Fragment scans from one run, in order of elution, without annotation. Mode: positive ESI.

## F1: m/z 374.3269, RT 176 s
m/z 301.1427 100 | 311.2915 47 | 370.3629 29 | 357.3009 25 | 337.2193 16 | 265.2527 14 | 337.2801 11 | 353.3451 10 | 247.2419 9 | 317.1216 8 | 313.1485 7 | 339.2904 6 | 181.1222 6 | 317.1473 5 | 339.3031 5 | 337.1281 4 | 370.3040 4 | 313.3599 4

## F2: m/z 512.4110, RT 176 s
m/z 413.2652 100 | 301.1420 72 | 370.3671 43 | 311.2945 36 | 512.4134 29 | 413.3179 24 | 357.2964 19 | 374.3032 17 | 265.2578 13 | 413.3443 11 | 353.3441 11 | 495.3942 10 | 327.1990 10 | 317.1249 9 | 339.2966 9 | 133.0880 8 | 339.2766 8 | 247.2419 8

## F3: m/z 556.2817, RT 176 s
m/z 539.2496 100 | 159.0791 40 | 413.2695 32 | 556.2751 17 | 301.1397 17 | 512.4153 10 | 311.2931 10 | 370.3666 9 | 413.3217 9 | 512.3515 7 | 231.0804 7 | 175.0137 6 | 374.2936 6 | 483.2024 5 | 512.3284 4 | 253.1230 4 | 133.0861 4 | 483.1842 4

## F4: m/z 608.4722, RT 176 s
m/z 539.2550 100 | 608.4687 85 | 309.2776 70 | 159.0784 23 | 413.2655 22 | 591.4426 17 | 556.4313 14 | 483.1942 11 | 301.1420 9 | 556.2632 9 | 512.3514 7 | 512.4167 7 | 175.0144 7 | 231.0792 6 | 311.2963 5 | 556.2890 4 | 133.0871 4 | 253.1225 4

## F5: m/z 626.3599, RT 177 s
m/z 608.4703 100 | 309.2790 94 | 539.2553 55 | 626.3575 47 | 88.1115 20 | 591.4461 16 | 413.2691 10 | 556.4373 9 | 556.2745 8 | 159.0798 6 | 512.3433 5 | 301.1426 5 | 608.3862 3 | 313.1383 3 | 371.2354 3 | 311.2941 2 | 608.3242 2 | 556.4026 2

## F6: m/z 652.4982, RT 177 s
m/z 309.2813 100 | 626.3611 92 | 608.4692 85 | 539.2609 74 | 652.4902 28 | 591.4472 23 | 483.1936 10 | 413.2630 10 | 556.4395 9 | 635.4707 8 | 556.4003 7 | 301.1466 7 | 512.4212 5 | 556.2736 5 | 626.4810 5 | 311.2961 5 | 353.3088 4 | 626.5111 4

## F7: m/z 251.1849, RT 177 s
m/z 149.0239 100 | 59.0512 15 | 121.0301 9 | 205.1332 8 | 177.0535 5 | 149.0592 4 | 205.0908 3 | 59.0615 3 | 181.9834 2 | 233.1112 1 | 57.0339 1 | 53.0420 1

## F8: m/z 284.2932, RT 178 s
m/z 149.0231 100 | 284.2921 96 | 151.0278 43 | 150.0260 34 | 207.0910 5 | 281.1618 5 | 205.0847 4 | 279.0949 3 | 279.1666 2 | 206.0873 2 | 281.1917 2 | 116.1048 2 | 88.1138 1 | 144.1346 1 | 123.0334 1 | 219.0499 1 | 121.0262 1

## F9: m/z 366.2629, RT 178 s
m/z 88.1130 100 | 284.2944 34 | 149.0229 12 | 366.2641 9 | 151.0281 6 | 150.0263 4 | 281.1775 2 | 279.0952 1 | 207.0911 1 | 88.0754 1 | 101.0606 1 | 284.3380 1

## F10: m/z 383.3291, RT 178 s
m/z 284.2953 100 | 383.3301 97 | 366.2601 55 | 301.1390 40 | 149.0221 21 | 366.1894 10 | 151.0271 8 | 150.0274 7 | 366.3358 7 | 279.0944 6 | 59.0640 5 | 366.1442 5 | 207.0924 4 | 267.1936 4 | 115.0760 3 | 135.1177 3 | 284.3430 3 | 279.1059 3

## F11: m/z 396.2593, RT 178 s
m/z 383.3298 100 | 284.2939 57 | 367.2666 49 | 301.1403 32 | 384.3372 32 | 396.2596 27 | 384.3187 22 | 366.2612 20 | 101.0596 14 | 175.1326 13 | 384.2896 10 | 279.0917 9 | 367.2940 8 | 383.2393 8 | 365.3148 6 | 383.1914 6 | 366.1827 5 | 149.0266 5

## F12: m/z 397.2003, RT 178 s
m/z 383.3307 100 | 367.2712 60 | 119.0859 52 | 284.2937 44 | 384.3439 42 | 301.1405 38 | 366.2656 33 | 384.2870 16 | 351.2432 15 | 384.3240 15 | 302.1434 12 | 263.1251 11 | 367.3148 9 | 365.3297 8 | 175.1382 8 | 379.2343 7 | 384.2102 6 | 383.2231 6

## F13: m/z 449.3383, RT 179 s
m/z 59.0631 100 | 275.2554 77 | 383.3283 66 | 384.3326 49 | 412.2837 45 | 367.2698 44 | 395.2643 36 | 396.2582 35 | 412.3103 35 | 284.2955 28 | 412.3300 26 | 397.1914 23 | 395.3523 20 | 397.2110 19 | 395.3050 19 | 397.2639 17 | 412.2453 17 | 384.3112 16

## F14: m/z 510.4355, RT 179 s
m/z 449.3326 100 | 275.2592 95 | 383.3249 72 | 395.2717 65 | 367.2704 64 | 412.3146 56 | 384.3332 53 | 510.4429 52 | 284.2956 46 | 493.4017 44 | 397.2014 42 | 493.4236 33 | 396.2515 32 | 412.2876 32 | 397.3113 31 | 384.2981 31 | 133.0872 28 | 449.3643 25

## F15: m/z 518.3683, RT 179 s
m/z 159.0649 100 | 510.4400 72 | 510.3647 60 | 381.3004 58 | 493.4120 43 | 518.3661 42 | 383.3313 35 | 441.3194 31 | 275.2579 29 | 396.2502 23 | 397.2036 22 | 184.0724 21 | 412.3134 21 | 412.2850 20 | 384.3377 17 | 449.2751 16 | 367.2826 14 | 492.3501 13

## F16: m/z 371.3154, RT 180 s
m/z 273.1663 100 | 59.0627 49 | 341.0933 26 | 88.1142 18 | 371.3111 11 | 163.1511 9 | 312.3079 9 | 354.3465 7 | 273.2429 6 | 256.2664 6 | 341.3216 6 | 341.1391 6 | 129.0504 6 | 273.1991 5 | 341.1179 5 | 341.3007 5 | 324.3031 5 | 147.0649 4

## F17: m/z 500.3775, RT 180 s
m/z 273.1670 100 | 500.3775 77 | 380.2340 38 | 483.3494 35 | 371.2967 32 | 363.3188 32 | 251.0515 26 | 59.0519 24 | 380.3525 24 | 195.1222 23 | 380.2843 23 | 371.3790 22 | 341.3007 21 | 175.1342 18 | 312.3022 15 | 149.0209 14 | 341.0929 14 | 341.2626 14

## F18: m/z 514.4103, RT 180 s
m/z 273.1641 100 | 500.3891 81 | 514.4130 55 | 483.3568 53 | 251.0457 43 | 341.0905 40 | 171.0259 37 | 380.2644 35 | 500.3669 35 | 497.3781 34 | 227.0972 33 | 380.3158 28 | 175.1356 27 | 479.3763 26 | 497.4005 22 | 341.1938 22 | 380.2907 22 | 371.2083 21

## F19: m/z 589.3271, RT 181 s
m/z 589.3260 100 | 553.2580 70 | 59.0627 62 | 301.1413 38 | 531.2726 20 | 569.2333 19 | 569.4014 6 | 579.2910 3 | 579.3688 2 | 419.1922 2 | 579.4095 2 | 579.3185 1 | 569.4782 1 | 397.2051 1 | 579.5486 1 | 419.1691 1 | 119.0866 1 | 587.4703 1

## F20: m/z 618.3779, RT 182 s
m/z 589.3259 100 | 553.2561 43 | 618.3753 26 | 88.1129 17 | 531.2740 15 | 301.1411 14 | 569.2296 12 | 569.4006 6 | 579.2946 3 | 569.2760 1 | 419.1837 1 | 579.3682 1 | 119.0828 1 | 426.3264 1 | 589.4227 1 | 435.1640 1

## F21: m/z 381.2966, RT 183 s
m/z 381.2973 100 | 235.1703 39 | 102.1264 30 | 283.2614 30 | 309.2626 22 | 265.2522 18 | 103.1323 13 | 179.1046 12 | 309.2006 10 | 149.1314 10 | 185.1494 9 | 177.1616 8 | 309.1318 8 | 309.1696 8 | 309.2224 8 | 291.2791 8 | 283.1978 7 | 247.2319 7

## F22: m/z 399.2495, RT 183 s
m/z 381.2954 100 | 382.2886 33 | 382.2541 31 | 399.2515 27 | 235.1739 24 | 382.3073 21 | 231.1566 15 | 203.1303 14 | 247.2432 13 | 382.3252 11 | 173.1129 10 | 365.2318 8 | 59.0612 8 | 299.1723 7 | 309.1534 7 | 309.2354 7 | 283.2711 6 | 382.2155 5

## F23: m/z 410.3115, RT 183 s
m/z 149.0230 100 | 381.2979 98 | 408.3112 78 | 382.3016 69 | 195.1225 60 | 391.3347 51 | 391.2882 39 | 250.1747 37 | 399.2444 32 | 399.3213 31 | 132.1360 26 | 382.2453 25 | 399.2978 21 | 393.2767 20 | 382.3659 20 | 381.3271 19 | 236.1648 19 | 235.1771 18

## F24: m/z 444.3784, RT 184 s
m/z 59.0616 100 | 195.1226 45 | 381.3028 44 | 444.3764 37 | 410.3025 33 | 422.3400 32 | 405.3582 30 | 410.2670 29 | 382.2837 26 | 391.2876 25 | 328.2159 22 | 422.3949 21 | 408.3159 20 | 399.2455 19 | 387.3186 18 | 382.2386 17 | 199.0716 15 | 427.3482 14

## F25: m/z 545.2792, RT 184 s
m/z 435.1643 100 | 444.3854 79 | 381.2963 54 | 410.2701 52 | 444.2656 39 | 382.2787 36 | 382.3044 36 | 405.3575 33 | 444.2850 32 | 328.2180 32 | 545.2737 29 | 229.0011 29 | 195.1246 29 | 422.3940 27 | 346.2262 22 | 410.3085 22 | 408.3598 19 | 328.2370 18

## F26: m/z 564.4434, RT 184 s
m/z 309.2778 100 | 564.4491 77 | 435.1705 75 | 545.2946 45 | 545.3703 44 | 229.0002 40 | 444.2661 38 | 444.3847 34 | 328.2263 22 | 547.4137 22 | 405.3629 17 | 381.2937 17 | 422.3849 15 | 545.4184 13 | 410.2706 13 | 183.0405 13 | 382.2989 12 | 422.3436 11

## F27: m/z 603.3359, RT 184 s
m/z 309.2772 100 | 564.4489 86 | 435.1698 45 | 564.3439 34 | 547.4190 27 | 444.3825 24 | 545.4053 23 | 564.3873 20 | 545.2833 20 | 586.3152 16 | 410.3079 16 | 59.0625 15 | 422.3947 13 | 229.0057 11 | 545.4515 10 | 565.9299 10 | 523.2485 10 | 422.3388 9

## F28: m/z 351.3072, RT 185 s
m/z 351.3092 100 | 327.2885 68 | 253.2511 22 | 345.2993 12 | 271.2636 5 | 328.0815 5 | 345.2010 3 | 285.1640 3 | 235.2432 2 | 151.1500 2 | 127.0872 2 | 262.9825 1 | 157.1009 1 | 165.1586 1 | 345.1841 1 | 153.0635 1 | 328.2963 1 | 133.0620 1

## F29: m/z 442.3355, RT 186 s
m/z 367.2801 100 | 417.2769 15 | 402.3551 13 | 425.3122 8 | 327.2890 6 | 442.3347 6 | 417.3398 4 | 345.3001 3 | 175.1342 2 | 417.2185 2 | 59.0520 2 | 117.0902 2 | 341.2440 2 | 367.3306 2 | 269.2445 2 | 145.1066 2 | 174.1477 1 | 425.3636 1

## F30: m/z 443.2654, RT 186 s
m/z 367.2816 100 | 443.2714 69 | 327.2191 39 | 417.2683 26 | 402.3650 13 | 345.2313 13 | 425.3196 11 | 341.2321 11 | 309.2097 11 | 383.2473 8 | 425.3007 7 | 327.2912 5 | 401.2555 5 | 175.1374 5 | 59.0627 4 | 353.2440 3 | 345.2941 3 | 323.2216 3

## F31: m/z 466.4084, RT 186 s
m/z 443.2703 100 | 367.2816 80 | 327.2214 78 | 345.2352 36 | 417.2744 18 | 341.2364 17 | 383.2505 16 | 443.3321 14 | 425.3105 13 | 466.4116 11 | 449.3948 11 | 442.3430 10 | 402.3684 10 | 309.2072 9 | 327.2927 7 | 417.3309 7 | 426.3181 6 | 443.2144 6

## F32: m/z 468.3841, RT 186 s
m/z 443.2646 100 | 367.2832 99 | 327.2249 92 | 449.3877 36 | 345.2274 34 | 466.4010 23 | 341.2379 21 | 417.2737 21 | 425.3056 20 | 283.1752 17 | 383.2490 16 | 442.3288 16 | 345.2462 14 | 443.3375 12 | 402.3568 11 | 443.2201 10 | 466.2993 10 | 359.2431 9

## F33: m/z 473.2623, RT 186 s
m/z 443.2688 100 | 367.2865 73 | 327.2215 52 | 59.0626 33 | 345.2336 28 | 449.3852 26 | 468.3873 23 | 425.3143 21 | 468.3063 20 | 283.1743 18 | 468.3330 17 | 402.3458 15 | 443.3181 13 | 466.3118 12 | 341.2458 12 | 406.2346 9 | 442.3467 9 | 468.4259 9

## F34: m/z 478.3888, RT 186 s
m/z 473.2650 100 | 443.2694 93 | 367.2775 91 | 327.2177 49 | 478.3904 39 | 88.1123 37 | 473.3473 35 | 466.4085 27 | 449.3795 26 | 341.2404 24 | 468.3713 21 | 345.2260 20 | 309.2092 19 | 401.2466 18 | 283.1745 18 | 468.3349 18 | 345.2444 17 | 473.3882 15

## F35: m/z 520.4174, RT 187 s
m/z 473.2631 100 | 443.2702 84 | 367.2818 64 | 309.2827 50 | 417.2800 37 | 520.4208 37 | 468.3008 36 | 466.2992 28 | 478.3759 26 | 476.3903 25 | 478.2792 24 | 327.2164 24 | 468.3958 23 | 283.1775 22 | 345.2266 20 | 468.3294 17 | 443.3371 17 | 327.2369 16

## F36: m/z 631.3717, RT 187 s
m/z 631.3768 100 | 309.2817 58 | 473.2569 58 | 367.2841 57 | 443.2646 56 | 520.4175 53 | 520.3620 49 | 327.2221 36 | 59.0629 32 | 503.3372 25 | 503.3910 23 | 468.3184 21 | 478.3867 20 | 383.3133 20 | 345.2237 19 | 520.3099 17 | 466.4197 16 | 473.2974 16

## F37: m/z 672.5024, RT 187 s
m/z 631.3762 100 | 309.2795 53 | 631.2899 46 | 520.3774 43 | 443.2713 40 | 631.4772 37 | 473.2667 37 | 520.4182 35 | 367.2811 34 | 637.4737 33 | 399.2393 26 | 327.2243 22 | 483.3541 20 | 476.3799 20 | 473.3471 20 | 503.3929 19 | 383.3038 14 | 468.4018 13

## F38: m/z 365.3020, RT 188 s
m/z 330.3000 100 | 342.2421 56 | 238.1825 54 | 221.1420 47 | 365.3007 34 | 261.1378 26 | 59.0615 24 | 151.0895 23 | 238.1303 22 | 348.2994 20 | 261.1075 19 | 152.1128 17 | 348.3141 15 | 261.1990 15 | 238.1641 14 | 360.2560 13 | 196.1476 13 | 341.2336 13

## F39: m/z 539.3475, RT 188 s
m/z 539.3472 100 | 365.2669 23 | 365.3116 22 | 330.2961 21 | 365.1248 13 | 365.3415 11 | 365.1411 9 | 342.2495 8 | 328.2973 8 | 261.1137 7 | 226.1805 7 | 348.2990 7 | 238.1642 6 | 348.3149 6 | 238.1259 6 | 261.1315 5 | 305.1955 5 | 254.2525 4

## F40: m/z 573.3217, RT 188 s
m/z 539.3499 100 | 539.2725 28 | 365.1360 21 | 365.3388 15 | 365.2538 13 | 365.3101 10 | 119.0862 8 | 261.1317 7 | 365.2750 6 | 330.2930 6 | 539.2339 5 | 348.3013 5 | 365.2228 5 | 133.0618 4 | 161.1371 4 | 539.4176 4 | 521.3223 4 | 59.0624 3

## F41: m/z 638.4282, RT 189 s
m/z 219.1724 100 | 597.4022 64 | 638.4279 42 | 59.0621 24 | 600.4084 13 | 220.1747 8 | 600.4672 7 | 600.4384 6 | 221.1796 5 | 580.3658 5 | 203.1442 4 | 580.3878 3 | 582.2452 3 | 453.3519 3 | 597.3015 2 | 222.1835 2 | 425.3322 2 | 583.3405 2

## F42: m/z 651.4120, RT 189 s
m/z 597.4005 100 | 219.1716 84 | 638.4236 68 | 651.4057 27 | 600.4050 12 | 59.0620 9 | 582.2432 9 | 638.2994 8 | 600.4392 8 | 220.1741 7 | 600.4778 6 | 595.5052 5 | 621.3046 5 | 580.3903 4 | 221.1776 4 | 580.3638 4 | 367.2784 3 | 399.2936 3

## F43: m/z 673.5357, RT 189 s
m/z 329.2406 100 | 673.5311 50 | 597.3979 22 | 367.2807 19 | 638.4235 18 | 651.4141 16 | 651.5386 11 | 219.1733 9 | 389.2610 5 | 638.3068 4 | 600.4656 3 | 600.4296 3 | 651.4643 3 | 399.2903 2 | 600.4006 2 | 580.3802 2 | 613.5128 1 | 638.4910 1

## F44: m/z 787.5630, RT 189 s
m/z 367.2817 100 | 787.5615 64 | 443.2664 60 | 727.5386 23 | 711.5721 12 | 327.2178 8 | 653.5016 5 | 383.2469 5 | 635.4886 4 | 401.2547 4 | 345.2306 3 | 651.5366 3 | 667.5231 2 | 673.5326 2 | 309.2100 2 | 694.9272 1 | 184.0714 1 | 461.2790 1

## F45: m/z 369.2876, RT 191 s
m/z 369.2879 100 | 327.2891 72 | 301.1415 14 | 302.1444 5 | 302.3037 2 | 327.0802 2 | 271.2609 2 | 313.1424 1 | 327.1586 1 | 253.2522 1 | 149.0226 1 | 345.2240 1 | 289.2737 1

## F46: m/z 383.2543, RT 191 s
m/z 369.2876 100 | 383.2538 59 | 327.2886 44 | 341.2359 44 | 359.2432 12 | 323.2244 10 | 301.1404 8 | 302.1377 3 | 327.0792 2 | 271.2616 1 | 327.0157 1 | 302.3060 1 | 253.2507 1 | 368.1211 1

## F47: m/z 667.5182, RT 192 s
m/z 667.5173 100 | 618.3285 70 | 602.3562 54 | 607.4958 18 | 341.2363 14 | 327.2198 13 | 345.2303 5 | 383.2436 4 | 309.2108 4 | 359.2447 4 | 323.2249 3 | 413.2653 2 | 384.1906 1 | 401.2564 1 | 625.4994 1 | 616.3591 1

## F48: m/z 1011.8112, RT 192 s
m/z 719.5606 100 | 1011.8110 63 | 667.5168 46 | 727.5399 6 | 618.3330 1 | 602.3568 1 | 719.9183 1 | 653.5006 1 | 327.2183 1

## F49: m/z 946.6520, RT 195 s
m/z 602.3572 100 | 946.6525 15 | 471.2555 10 | 367.2827 3

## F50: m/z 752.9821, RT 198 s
m/z 421.2718 100 | 752.9894 54 | 367.2828 46 | 169.0251 45 | 438.1969 40 | 438.3008 26 | 438.3667 24 | 239.1485 9 | 403.3228 6 | 421.3571 6 | 438.2676 5 | 397.2874 5 | 59.0623 4 | 659.2976 4 | 438.2424 4 | 413.2726 4 | 298.0630 4 | 371.2880 3

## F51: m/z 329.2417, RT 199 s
m/z 284.2934 100 | 149.0218 15 | 329.2433 11 | 284.2174 3 | 251.1874 2 | 283.2049 2 | 98.9854 2 | 242.1555 2 | 199.9650 2 | 181.0423 1 | 284.1523 1 | 267.1637 1 | 174.9903 1 | 251.1492 1 | 283.2627 1 | 59.0632 1

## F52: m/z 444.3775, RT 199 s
m/z 284.2942 100 | 59.0630 58 | 366.2639 53 | 371.3167 29 | 329.2401 24 | 241.1766 24 | 147.0639 23 | 329.2027 20 | 371.1940 18 | 371.3919 15 | 279.0948 15 | 366.2283 13 | 371.1647 11 | 371.2918 11 | 259.1884 10 | 354.3467 7 | 329.1787 7 | 129.0564 6

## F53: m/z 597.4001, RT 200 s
m/z 219.1732 100 | 449.3380 90 | 597.4026 40 | 284.2948 18 | 366.2613 13 | 371.3117 9 | 259.1935 6 | 449.1329 6 | 444.2634 5 | 329.1899 5 | 414.3242 5 | 329.2389 4 | 444.3893 4 | 371.1948 4 | 384.2462 3 | 427.3250 3 | 449.2098 2 | 444.1903 2

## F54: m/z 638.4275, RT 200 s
m/z 219.1742 100 | 449.3404 54 | 597.3991 38 | 284.2973 9 | 582.2669 9 | 580.3795 8 | 638.4348 7 | 371.3161 5 | 59.0629 5 | 597.3191 4 | 353.1922 3 | 329.2363 3 | 259.1971 3 | 636.2687 2 | 449.3839 2 | 165.0275 2 | 366.2541 2 | 371.2033 2

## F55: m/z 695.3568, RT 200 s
m/z 637.3227 100 | 659.3091 88 | 59.0628 13 | 581.2723 13 | 654.3367 11 | 353.1879 3 | 525.2007 3 | 677.2954 3 | 580.5430 3 | 393.0863 1 | 693.1860 1 | 638.3555 1

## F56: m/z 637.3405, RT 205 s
m/z 565.2440 100 | 509.1815 23 | 425.3233 20 | 582.2739 11 | 581.2684 10 | 453.1219 8 | 223.0510 7 | 429.2375 7 | 279.1138 6 | 353.1861 6 | 525.2004 3 | 215.1432 2 | 464.3788 2 | 582.4952 2 | 337.0221 2 | 335.1808 2 | 393.0861 2 | 297.1243 2

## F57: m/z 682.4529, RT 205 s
m/z 637.3159 100 | 565.2479 29 | 682.4546 27 | 581.2682 11 | 509.1859 8 | 425.3261 6 | 665.3370 5 | 59.0626 5 | 582.2698 4 | 531.2714 3 | 353.1871 3 | 453.1219 3 | 119.0847 2 | 393.0858 2 | 133.0622 2 | 429.2372 2 | 637.4581 2 | 525.1791 1

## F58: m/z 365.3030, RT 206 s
m/z 365.3026 100 | 337.2102 39 | 59.0627 19 | 151.0944 17 | 279.0892 16 | 337.2280 16 | 337.3386 14 | 149.0183 9 | 219.0553 9 | 133.1065 7 | 337.2668 5 | 179.1877 5 | 69.0709 5 | 59.0706 4 | 57.0770 4 | 123.1229 4 | 149.1413 4 | 219.0803 3

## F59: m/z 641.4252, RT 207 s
m/z 413.2675 100 | 623.3022 68 | 219.1742 29 | 623.4157 9 | 301.1417 8 | 391.2856 6 | 490.3875 4 | 623.3732 3 | 59.0641 3 | 490.4471 2 | 455.3256 2 | 233.0762 2 | 623.4985 2 | 490.3276 2 | 490.2560 2 | 563.2126 1 | 363.2595 1 | 490.3515 1

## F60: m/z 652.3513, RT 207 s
m/z 413.2683 100 | 623.3009 76 | 219.1745 54 | 652.3569 54 | 641.4329 37 | 623.4972 13 | 641.4744 13 | 623.4221 12 | 88.1125 12 | 301.1357 10 | 623.3610 7 | 641.3308 6 | 641.5601 5 | 641.3879 5 | 635.3608 4 | 641.5096 4 | 490.4139 3 | 363.2794 3

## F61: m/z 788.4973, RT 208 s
m/z 788.4960 100 | 652.3548 62 | 413.2650 41 | 623.3021 37 | 641.4406 18 | 59.0619 14 | 219.1739 14 | 652.4838 8 | 652.4495 7 | 301.1391 5 | 623.4186 5 | 641.4777 5 | 641.5123 4 | 652.5476 3 | 641.3690 3 | 652.2590 3 | 184.0738 3 | 652.5209 3

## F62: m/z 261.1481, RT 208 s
m/z 235.1663 100 | 179.1069 26 | 98.9746 7 | 128.9564 7 | 218.1263 5 | 178.0131 5 | 71.9509 4 | 177.0455 3 | 69.0681 3 | 116.9895 3 | 99.9778 2 | 226.1852 2 | 162.0624 2 | 159.0151 2

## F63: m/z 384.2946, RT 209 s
m/z 367.2680 100 | 235.1687 78 | 59.0523 42 | 175.1300 31 | 261.1153 29 | 179.1074 25 | 384.2905 18 | 302.1411 17 | 233.1707 13 | 117.0881 12 | 349.3315 12 | 367.3457 11 | 123.1142 8 | 177.0333 7 | 302.1626 6 | 59.0633 6 | 261.2306 5 | 151.1502 5

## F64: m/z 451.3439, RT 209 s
m/z 385.3299 100 | 367.2695 36 | 59.0623 34 | 403.3397 27 | 384.3310 24 | 384.2905 15 | 420.3520 14 | 302.1432 10 | 451.3426 9 | 235.1670 9 | 420.3211 8 | 367.3517 8 | 60.0647 7 | 368.2648 6 | 313.0034 6 | 385.2419 6 | 368.3641 6 | 385.2817 6

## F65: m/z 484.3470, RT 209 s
m/z 385.3357 100 | 467.3449 66 | 101.0588 44 | 484.3482 35 | 384.3454 32 | 59.0588 29 | 449.3916 20 | 384.2845 18 | 341.2354 17 | 451.2231 15 | 451.3580 15 | 403.3279 14 | 367.2581 13 | 87.0426 9 | 133.0800 8 | 403.3557 7 | 385.2993 5 | 381.2732 5

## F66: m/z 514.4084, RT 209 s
m/z 467.3245 100 | 385.3330 75 | 484.3282 64 | 403.3376 62 | 171.0249 56 | 359.2405 47 | 125.0213 43 | 484.3562 39 | 137.0921 36 | 384.3286 35 | 341.2346 33 | 484.4018 31 | 367.2795 30 | 451.3520 27 | 181.0854 26 | 59.0610 24 | 203.1787 22 | 125.0310 20

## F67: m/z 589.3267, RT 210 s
m/z 589.3276 100 | 59.0620 36 | 532.2772 19 | 514.4073 4 | 532.3724 4 | 484.3579 3 | 532.4328 3 | 497.3833 3 | 412.1852 2 | 119.0838 2 | 484.3331 1 | 133.0611 1 | 367.2770 1 | 264.1305 1 | 514.4350 1 | 479.3729 1 | 467.3202 1 | 171.0250 1

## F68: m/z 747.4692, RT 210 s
m/z 589.3282 100 | 618.3817 25 | 618.3148 16 | 532.2732 14 | 618.3517 12 | 562.2559 6 | 506.1952 5 | 618.4736 4 | 514.4240 3 | 532.3693 3 | 514.3785 3 | 674.3886 3 | 589.4921 3 | 589.4370 3 | 583.4337 2 | 618.4438 2 | 589.3984 2 | 618.5040 2

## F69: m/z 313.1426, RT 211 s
m/z 149.0226 100 | 91.0547 62 | 239.0784 15 | 205.0862 15 | 313.1444 14 | 309.2331 14 | 121.0300 6 | 309.2029 4 | 309.2814 3 | 225.1414 3 | 179.1517 3 | 65.0396 3 | 128.9508 2 | 127.0915 2 | 109.1043 1 | 245.2234 1 | 240.1335 1 | 212.1059 1

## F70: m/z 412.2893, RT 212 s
m/z 337.2265 100 | 382.2961 89 | 395.2670 41 | 175.1341 38 | 365.2525 37 | 59.0518 37 | 324.2158 34 | 354.2315 33 | 382.2524 33 | 354.2509 33 | 309.2213 31 | 382.2350 31 | 307.2159 28 | 354.3003 26 | 203.1262 23 | 325.2318 23 | 382.3871 20 | 324.2447 19

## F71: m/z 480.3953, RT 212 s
m/z 88.1130 100 | 440.2996 99 | 395.2629 99 | 463.4039 86 | 337.2216 80 | 412.2829 66 | 382.2863 57 | 440.3268 54 | 382.2422 49 | 440.2833 48 | 309.2395 38 | 354.2545 38 | 405.2808 37 | 198.9863 36 | 423.2486 32 | 480.3914 31 | 89.1174 30 | 382.3249 26

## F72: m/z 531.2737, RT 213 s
m/z 119.0847 100 | 531.2777 64 | 440.3086 33 | 133.0648 25 | 500.3782 22 | 483.3477 17 | 463.4000 17 | 412.2831 13 | 382.2984 11 | 397.2113 10 | 337.2243 9 | 175.1356 8 | 354.2567 8 | 500.4119 8 | 411.1953 7 | 309.2303 7 | 480.2826 7 | 382.2383 5

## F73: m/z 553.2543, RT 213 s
m/z 531.2742 100 | 553.2489 60 | 483.3539 36 | 440.2945 31 | 500.3745 31 | 531.3044 26 | 500.3901 24 | 119.0861 24 | 133.0633 22 | 463.3911 21 | 440.3204 21 | 397.2023 19 | 395.2543 16 | 531.3477 14 | 263.1303 13 | 337.2221 13 | 500.4212 11 | 531.4250 11

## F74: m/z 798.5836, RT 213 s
m/z 391.2823 100 | 553.2527 24 | 149.0219 24 | 531.2716 21 | 500.3800 18 | 440.3204 7 | 531.2953 7 | 440.2734 6 | 167.0336 6 | 483.3528 6 | 279.1612 6 | 395.2579 6 | 480.4211 5 | 463.4105 5 | 412.2900 5 | 531.3747 5 | 480.3939 4 | 397.2083 4

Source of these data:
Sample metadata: method: QTOF positive mode; run type: pooled QC
Data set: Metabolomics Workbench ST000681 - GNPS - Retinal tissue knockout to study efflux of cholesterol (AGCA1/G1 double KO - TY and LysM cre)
